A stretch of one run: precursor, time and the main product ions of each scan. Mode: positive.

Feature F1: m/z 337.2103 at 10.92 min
large (>25%): [95.0875 105.0759 109.1006 125.1262 131.0505 141.0233 147.0455 149.1291 153.0579 177.0573 185.1486 187.1120 195.0726 195.1774 199.1013 201.1202 202.0996 203.0326 237.1591 251.1184 254.2465 260.2079 265.1045 269.1068 291.8931 291.9339 301.2207 325.1975]

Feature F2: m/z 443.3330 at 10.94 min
large (>25%): [443.3324]
small (<25%): [131.0854 139.1669 145.1011 147.1139 149.0906 165.0915 169.0251 171.1249 175.0475 177.1602 187.0352 189.0023 189.1660 191.1714 266.2141 273.0043 273.0771 287.2287 297.1189 309.1481 332.1813 337.2102 368.7902 374.2191 429.7454 431.6719 441.2924]

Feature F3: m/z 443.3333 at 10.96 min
large (>25%): [443.3303]
small (<25%): [108.9000 133.1039 147.0536 161.1393 163.1464 165.0900 191.0010 193.1581 200.0532 201.1634 207.1378 215.1759 227.1769 240.0605 261.1276 271.2107 278.8983 292.8481 311.8415 313.2712 318.2344 321.2182 353.2009 355.2117 370.1809 373.2204 441.3006]

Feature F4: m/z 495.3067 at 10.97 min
large (>25%): [98.9848 155.0105 173.0233]
small (<25%): [109.1006 117.0565 137.0343 147.1236 155.0397 156.0112 195.1828 199.0676 199.1657 216.1129 225.0815 229.0477 231.2274 251.0679 273.0634 286.1752 287.2724 296.1500 309.8195 338.3211 339.2171 355.2129 358.9923 397.2815 399.8451]

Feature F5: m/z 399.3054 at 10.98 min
large (>25%): [399.3056]
small (<25%): [131.9561 141.9690 142.0087 144.9832 160.9886 172.0155 175.0027 187.0240 189.0002 202.0317 205.1202 217.0520 224.0761 261.0967 270.1324 273.0864 286.0911 293.1577 299.0955 321.2321 322.2373 355.1761 355.2183 359.7083 367.1696 375.1823 375.3042]

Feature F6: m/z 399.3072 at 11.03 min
large (>25%): [399.3055]
small (<25%): [99.8792 109.0994 122.0285 151.0688 152.0810 154.9427 156.9595 158.9894 159.9825 168.0656 174.9920 183.0506 184.0686 185.0099 186.0642 186.9981 191.0388 195.0638 197.0371 198.0319 215.0540 225.0194 227.2073 306.1851 338.3474 353.2465 354.2484]

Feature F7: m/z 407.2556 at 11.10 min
large (>25%): [112.9998 151.0762 169.0261 191.1077]
small (<25%): [100.0480 123.0830 130.8307 131.0923 137.9691 142.0070 145.0647 150.0659 152.0784 155.0118 170.0347 175.0056 180.1468 187.0061 190.1396 233.2178 253.1955 295.1216 317.2674 327.2272 349.1820 352.1225 359.2733 405.2964]

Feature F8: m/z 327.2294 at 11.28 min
large (>25%): [327.2287]
small (<25%): [109.0994 113.0122 115.9599 123.1156 131.0833 135.0846 139.1109 143.0014 149.1338 151.0311 163.1492 173.1411 185.1272 187.1258 189.0067 203.8897 216.1543 227.1114 245.1849 252.1056 280.1816 285.1710 287.2359 303.1844 307.2642 319.8042 325.2147]

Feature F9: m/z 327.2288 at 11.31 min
large (>25%): [325.2097 327.2290]
small (<25%): [105.0685 111.1122 122.1076 126.9003 137.1323 140.9926 152.0344 161.1346 163.0427 182.1669 201.2136 203.9012 220.8584 221.0803 221.2574 230.8653 231.0514 231.2098 238.2475 261.8881 283.1742 285.2720 303.1851 308.3000 311.2563 312.3128]

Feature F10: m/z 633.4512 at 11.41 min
large (>25%): [633.4544]
small (<25%): [126.0842 143.8345 144.0753 150.9969 166.0845 177.1791 191.0810 205.8870 232.1354 233.0721 239.2887 301.1416 304.2541 306.1814 321.2401 327.2378 335.1227 335.1546 335.2610 351.2522 352.1786 357.2287 385.0871 439.2799 459.2279 478.2834 495.2813]

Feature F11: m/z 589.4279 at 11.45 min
large (>25%): [589.4296]
small (<25%): [162.9057 167.0776 184.0703 186.0969 191.1197 202.0266 213.1200 255.2210 261.0397 279.1504 300.1425 301.1378 304.2570 317.1724 321.2369 322.2296 329.2376 335.1903 359.7281 361.1320 375.4208 389.0178 402.7011 419.3478 446.2025 473.3195 587.3912]

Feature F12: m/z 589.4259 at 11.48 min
large (>25%): [589.4254]
small (<25%): [131.0720 133.0639 137.0625 157.1028 177.1121 188.0052 207.0496 221.8640 245.0856 256.0249 282.1269 286.9430 291.9174 299.0380 301.1437 304.2662 305.2500 309.2122 319.1548 321.2362 327.1761 327.2265 342.1714 347.2684 355.2181 454.1759 586.7101]

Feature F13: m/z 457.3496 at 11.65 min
large (>25%): [457.3489]
small (<25%): [87.9034 108.0906 109.1025 123.1166 145.1055 150.9993 156.0754 163.1487 165.0947 177.1633 189.1652 197.0341 206.1837 217.1895 229.2070 271.1947 275.2030 283.2609 293.2296 295.0807 296.9549 305.1909 313.1843 324.9397 331.9970 334.1694 411.3656]

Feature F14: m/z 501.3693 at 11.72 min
large (>25%): [501.3765]
small (<25%): [98.9833 100.0879 105.0740 139.9986 163.1519 168.9274 187.1477 192.0386 215.9644 217.2019 227.0217 244.9643 277.0530 277.0993 298.0797 314.1281 329.1675 334.1885 341.1871 347.9578 348.9856 362.1562 367.1172 415.1169 435.2982 438.3351 447.1349]

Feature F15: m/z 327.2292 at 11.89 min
large (>25%): [327.2279]
small (<25%): [66.9074 124.0946 124.1167 131.0856 135.1170 142.1399 147.1263 153.1664 161.9734 165.1272 176.9201 182.0999 185.1381 189.0041 196.2483 197.0120 222.1068 233.1694 235.0338 238.8400 240.8748 253.1451 263.0377 264.8882 291.1131 293.2264 325.2171]

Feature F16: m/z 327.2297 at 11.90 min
large (>25%): [145.1019 327.2290]
small (<25%): [91.0584 93.0705 105.0710 115.9651 121.1071 155.9962 164.1513 173.1047 179.1447 185.1274 187.0282 187.1423 188.2234 194.1544 209.1631 218.0699 219.8784 222.8600 233.9003 247.1720 281.1843 283.1577 303.1876 311.0181 319.2218 325.1577]

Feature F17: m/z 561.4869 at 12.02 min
large (>25%): [104.1109 165.1293 184.0741 263.2360 293.2482 391.3551 405.3687 543.4780 544.4728 561.4859]
small (<25%): [105.0702 109.1010 119.0875 121.1025 137.1346 149.1331 151.1467 161.1355 175.1508 181.1597 189.1654 245.2224 321.2774 330.2576 337.2703 377.3373 385.3139 463.3763]

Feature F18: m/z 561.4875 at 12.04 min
large (>25%): [135.1178 417.3680 525.4589 543.4762 561.4833]
small (<25%): [104.1086 121.1039 133.1052 147.1169 151.1139 161.1321 181.1595 184.0747 189.1595 209.1531 251.2042 263.2372 265.2228 277.2141 279.2294 307.2638 337.2688 377.3491 391.3580 419.3824 491.4010 544.4894 559.3990]

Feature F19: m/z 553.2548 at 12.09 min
large (>25%): [553.2572]
small (<25%): [105.0722 144.0778 151.1094 151.9977 155.0110 173.0235 198.9785 200.9543 213.0362 247.1656 265.2514 272.0788 288.9668 303.1458 314.0470 318.2209 335.2431 337.2704 366.8848 370.3370 383.3419 399.2460 419.1803 472.1610 484.5685 535.2604 551.2681]

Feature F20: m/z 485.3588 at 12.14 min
large (>25%): [485.3598]
small (<25%): [111.0577 111.1226 116.0199 144.1062 154.0458 154.8660 158.0559 162.0163 186.0615 198.0344 211.0963 224.0484 241.1926 248.9343 261.1294 277.1091 310.9968 313.2766 314.2724 337.2112 365.1620 385.2005 425.3525 443.4185 483.2173 483.3427 483.3864]

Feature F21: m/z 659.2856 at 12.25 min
large (>25%): [659.2834]
small (<25%): [155.0910 187.0278 234.1171 267.0923 284.0811 287.0437 305.1214 319.9924 324.1840 333.2802 344.9493 345.1561 347.2902 350.1521 353.2125 358.1759 359.2096 382.3419 419.9986 503.1420 527.1936 539.8777 571.4747 583.2415 639.3099 650.0223 657.6514]

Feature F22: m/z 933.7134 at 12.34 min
large (>25%): [845.6199 846.6362 915.7149 933.7195]
small (<25%): [107.0949 123.1201 161.1321 206.7752 247.1356 293.2129 335.2247 379.3052 472.0229 544.3539 599.4874 599.5175 614.4928 621.4863 681.5006 763.5798 764.5779 794.6017 804.6199 833.6314 847.6315 862.6262 916.7156 917.7040]

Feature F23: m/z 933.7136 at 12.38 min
large (>25%): [680.4942 845.6242 846.6279 915.6978 916.7042 933.7098]
small (<25%): [149.1364 247.1343 317.2068 335.2170 485.3544 565.3876 599.4979 621.4829 635.4622 653.4706 749.5679 763.5832 764.5851 765.5934 781.6003 793.5923 815.6160 817.6209 833.6157 844.6214 847.6323 917.7081]

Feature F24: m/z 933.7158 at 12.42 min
large (>25%): [845.6255 846.6277 915.7045 916.7053 933.7119]
small (<25%): [135.1159 317.2114 335.2192 485.3572 513.3610 613.4751 635.4675 653.4699 654.4803 680.4964 681.4948 694.5056 764.5915 765.5873 781.5906 793.5921 794.6023 815.6161 817.6348 833.6361 834.6215 847.6294 917.7092]

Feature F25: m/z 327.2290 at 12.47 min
large (>25%): [327.2277]
small (<25%): [100.0699 115.9663 121.1020 123.1178 124.0857 125.1196 136.1262 150.0288 161.1378 169.1004 172.1199 180.1763 182.1883 183.8286 192.8685 194.1985 208.1063 213.0154 217.8848 230.8833 233.8938 261.8961 264.2740 281.0973 293.1344 297.8154 325.2074]

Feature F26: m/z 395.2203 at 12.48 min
large (>25%): [142.9986 158.9948 169.0511 170.9946 173.0109 174.9912 181.0516 184.9853 185.0093 189.0052 191.0184 199.0003 199.0262 200.9972 203.0219 313.1691 315.1613 331.1756 333.1682]
small (<25%): [131.0007 153.0197 155.0376 156.9793 157.0164 186.9841 187.0054 191.0020 209.0864]

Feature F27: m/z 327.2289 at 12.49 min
large (>25%): [327.2280]
small (<25%): [100.9568 110.1004 126.9729 144.0850 147.0805 147.1311 148.0923 151.1485 186.2378 194.8723 199.0329 202.0830 209.1284 211.8826 215.8885 219.1337 238.8814 243.8859 245.0426 251.9108 262.8894 272.0730 283.1942 309.2256 310.1911 325.1528 325.2100]

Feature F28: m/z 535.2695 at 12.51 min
large (>25%): [535.2703]
small (<25%): [286.9503 306.9404 312.1623 396.0869 431.1027 433.1976 433.2244 434.2409 435.2495 436.2579 437.2657 447.2181 448.2189 448.2536 449.1103 450.2313 461.2393 463.2863 506.2290 507.2757 508.2761 509.2900 510.2991 517.2491 520.2473 521.2463 533.2516]

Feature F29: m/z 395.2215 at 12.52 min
large (>25%): [116.9760 140.0008 143.0016 155.0368 156.9808 158.9963 167.0385 169.0132 170.9943 173.0105 174.9906 175.9936 176.9856 177.0062 181.0506 184.9848 185.0106 187.0033 187.0261 189.0052 195.0688 199.0025 200.9931 313.1689 331.1785]
small (<25%): [130.9996 145.0173 199.0275]

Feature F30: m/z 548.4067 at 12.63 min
large (>25%): [376.3933 377.3950 394.4049 548.4060]
small (<25%): [124.1100 125.1441 125.8745 136.0149 142.0231 148.1212 155.0061 165.0923 186.0560 241.2173 271.1097 288.3149 291.1536 378.3970 379.1191 393.8822 447.2229 449.3230 474.3747 474.4068 475.3696 478.2261 505.3072 523.2757]

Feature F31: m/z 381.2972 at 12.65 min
large (>25%): [131.0014 145.0167 153.0213 170.9943 174.9912 181.0510 184.9854 185.0100 187.0072 189.0067 191.0030 199.0254 213.0397]
small (<25%): [116.9857 132.9964 140.9920 142.9989 157.0146 167.0364 176.9870 183.0468 191.0347 195.0679 201.0205 203.0216 207.0674 211.0268 381.3021]

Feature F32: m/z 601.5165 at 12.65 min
large (>25%): [601.5157]
small (<25%): [107.0907 133.0524 161.0916 170.0193 178.0190 185.1299 187.1123 207.0667 220.1736 221.1757 242.1351 269.1007 284.2790 298.9863 305.2509 319.2636 321.2113 321.2343 339.2236 339.2741 494.5873 517.3260 521.3894 538.0646 599.3492 599.4084 599.7866]

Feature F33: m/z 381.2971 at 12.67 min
large (>25%): [131.0011 142.9984 145.0168 156.9823 157.0162 167.0358 170.9956 172.9910 174.9893 176.9867 181.0529 184.9850 185.0102 187.0066 189.0047 191.0018 199.0017 199.0256 203.0209]
small (<25%): [132.9940 140.9917 152.9956 153.0205 195.0674 201.0005 205.0179 209.0814 225.0409]

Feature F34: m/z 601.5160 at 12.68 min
large (>25%): [601.5147]
small (<25%): [145.0984 157.0991 165.0930 177.1234 208.1465 209.1830 212.1518 223.1418 248.1558 262.1583 271.1688 299.1513 300.2126 305.2433 311.1440 311.1756 313.2162 319.2591 321.2399 322.2079 323.2402 339.2193 352.2361 357.2317 357.3019 365.2429 411.2138]

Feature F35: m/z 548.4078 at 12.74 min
large (>25%): [376.3900 377.3936 474.3722]
small (<25%): [109.1042 124.0193 144.0683 151.1534 180.1764 201.1234 219.8169 232.8933 276.9504 336.3263 363.9742 385.0289 389.3431 391.4077 394.4064 395.4002 423.0027 433.3222 450.2127 484.7480 498.8315 530.4086 531.4066 532.4130 548.4095]

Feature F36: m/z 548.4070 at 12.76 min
large (>25%): [376.3952 377.3942 394.4000 548.4109]
small (<25%): [135.1192 151.0751 152.0172 153.0811 193.0286 202.1337 224.1137 248.0913 260.8820 276.9469 296.9378 332.2869 332.9790 336.1716 344.6542 352.6899 359.3659 378.3976 387.3490 390.0609 417.2658 450.3432 502.3356 530.3901]

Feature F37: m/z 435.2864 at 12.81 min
large (>25%): [113.0007 118.9628 151.0737 169.0272]
small (<25%): [73.9443 102.9557 109.0993 113.9756 139.9984 145.0169 150.0642 153.0875 170.0296 175.0083 181.0493 185.0101 236.2327 247.9410 275.1271 279.0846 310.1383 331.1857 345.8138 373.3433 391.2905 397.3018 415.3352 433.3141]

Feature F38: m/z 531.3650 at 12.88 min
large (>25%): [531.3654]
small (<25%): [123.1165 147.0757 149.1343 155.1062 161.1372 161.9178 168.0617 176.9810 177.0815 186.0779 189.0916 191.9505 239.1751 286.9768 291.1709 315.9770 325.1946 335.2105 337.2722 340.0133 343.2280 347.1352 359.7018 447.2360 462.6896 487.4259 529.3893]

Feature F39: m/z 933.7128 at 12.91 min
large (>25%): [845.6304 846.6233 847.6296 915.7050 933.7086]
small (<25%): [109.1036 247.1347 320.8716 335.2202 485.3682 529.3546 595.4717 600.5056 624.4587 635.4563 639.4976 653.4783 680.4968 693.4913 734.4980 764.6058 793.5742 817.6041 844.6074 859.6215 916.7171 917.7076 931.7131]

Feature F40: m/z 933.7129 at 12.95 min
large (>25%): [845.6279 846.6278 915.7070 933.7076]
small (<25%): [193.1585 203.1298 317.2078 325.1730 335.2191 336.2189 485.3442 565.3937 600.5146 613.4813 653.4778 654.4819 680.4951 693.5068 709.5021 764.5909 793.5941 815.6130 833.6232 844.6193 845.7632 847.6199 894.7179 916.7069]

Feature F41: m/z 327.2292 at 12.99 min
large (>25%): [327.2264]
small (<25%): [108.0949 110.0691 116.9672 118.9634 131.0857 149.1308 162.9539 169.2143 184.0687 190.9960 192.8730 194.8752 196.1759 205.1577 210.8826 215.8864 222.8678 230.8775 234.1479 235.8951 243.8813 258.8795 268.3221 281.9060 283.2010 285.2217 325.2126]

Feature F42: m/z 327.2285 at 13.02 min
large (>25%): [327.2307]
small (<25%): [107.0825 117.0864 124.0848 135.1216 145.1080 156.0830 156.9882 163.1493 194.8779 210.8820 215.8907 218.9395 229.1500 233.8073 233.9024 235.8936 235.9519 240.8756 243.8849 244.3020 246.9032 251.9700 261.8898 272.2140 304.1157 325.1622 325.2076]

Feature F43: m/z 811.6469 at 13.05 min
large (>25%): [107.0850 149.1310 174.1390 184.0707 264.2382 531.4043 532.4050 599.5116 811.6407]
small (<25%): [95.0850 122.1009 159.1164 166.0871 204.8928 262.9795 263.2355 271.1958 285.1845 297.1738 353.2313 475.3789 533.4034 571.3548 600.5134 730.3459 793.6499 794.6381 808.4429]

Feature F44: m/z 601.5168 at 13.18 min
large (>25%): [601.5165]
small (<25%): [151.0827 164.0928 171.1177 177.0102 184.0931 208.1305 210.1360 223.1124 255.9362 282.8702 286.2097 301.1525 301.2250 305.2435 319.1138 319.2570 320.2645 429.9817 443.2516 446.8159 467.7231 505.0533 531.4092 540.1191 594.1440 598.5595 599.5681]

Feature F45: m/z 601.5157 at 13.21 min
large (>25%): [601.5169]
small (<25%): [161.1321 175.0874 206.9754 207.1155 236.0956 238.1310 271.2049 285.2352 297.2157 297.2705 299.1321 305.2451 311.1556 319.2620 320.2706 359.2721 381.2671 385.3295 427.7092 446.3620 468.2217 562.3813 579.9796 580.3713 598.2154 598.8917 599.4435]

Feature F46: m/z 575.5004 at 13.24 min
large (>25%): [575.4982]
small (<25%): [97.1038 125.0953 129.0725 149.1272 151.1485 181.1944 247.2032 247.2387 265.2527 270.9463 271.2016 279.2295 280.2264 297.2932 301.1369 304.7539 319.2585 320.2608 331.2314 357.7026 361.1999 443.3308 559.6436 561.4083 573.3953 573.6396 573.6729]

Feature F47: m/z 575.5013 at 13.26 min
large (>25%): [575.4998]
small (<25%): [109.0995 120.9703 121.0994 143.1476 149.1350 162.1329 163.1532 165.1637 167.1419 167.1624 173.1279 175.0755 197.0038 219.2125 247.2399 249.2483 258.8445 291.2388 293.1892 297.2774 299.2560 319.2637 370.3465 379.3828 571.4298 573.3928 573.4331]

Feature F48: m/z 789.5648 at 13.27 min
large (>25%): [789.5624]
small (<25%): [138.0534 162.1329 184.0742 184.1065 193.0896 219.0456 241.1219 258.9916 278.1063 284.0112 311.2109 329.1677 357.2786 358.2709 397.2685 397.3025 398.8214 414.2954 415.2853 457.3494 486.1673 487.2724 491.3709 513.3483 545.3703 595.3267 733.7244]

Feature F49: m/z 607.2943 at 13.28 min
large (>25%): [607.2892]
small (<25%): [127.0034 148.0634 149.1271 176.0805 189.1764 204.0546 269.8711 277.1359 283.1108 283.2513 301.1317 311.3547 317.2184 431.2189 448.2287 452.9248 460.2293 461.2426 514.3064 527.7043 537.1066 547.2622 548.2700 575.2678 577.5457 578.2560 605.4357]

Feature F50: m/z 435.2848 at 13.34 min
large (>25%): [112.9993 169.0257]
small (<25%): [95.0076 107.1216 139.0383 149.0194 151.0777 169.0670 175.0137 180.9831 183.0184 194.1156 219.8729 223.1864 224.1199 239.0674 251.1850 264.2642 303.1425 305.0975 339.2915 355.1807 387.2320 389.2294 391.3106 393.2989 398.3926 433.3467]

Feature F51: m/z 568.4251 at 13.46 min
large (>25%): [119.0874 132.0895 135.1160 143.0859 144.0918 145.1009 146.1099 147.1149 157.0992 158.1111 159.1161 171.1162 175.1501 183.1177 185.1321 186.1385 191.1456 195.1168 196.1213 197.1296 199.1480 209.1330 211.1471 217.1594 225.1637 323.2367 338.2579 476.3640]

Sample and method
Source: Homo sapiens
Mass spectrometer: maXis
Study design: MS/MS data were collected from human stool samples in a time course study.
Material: stool
Method: maXis instrument, MS/MS
Data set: Human Stool Study from Human Stool
Tags: Human, Time Course, Stool
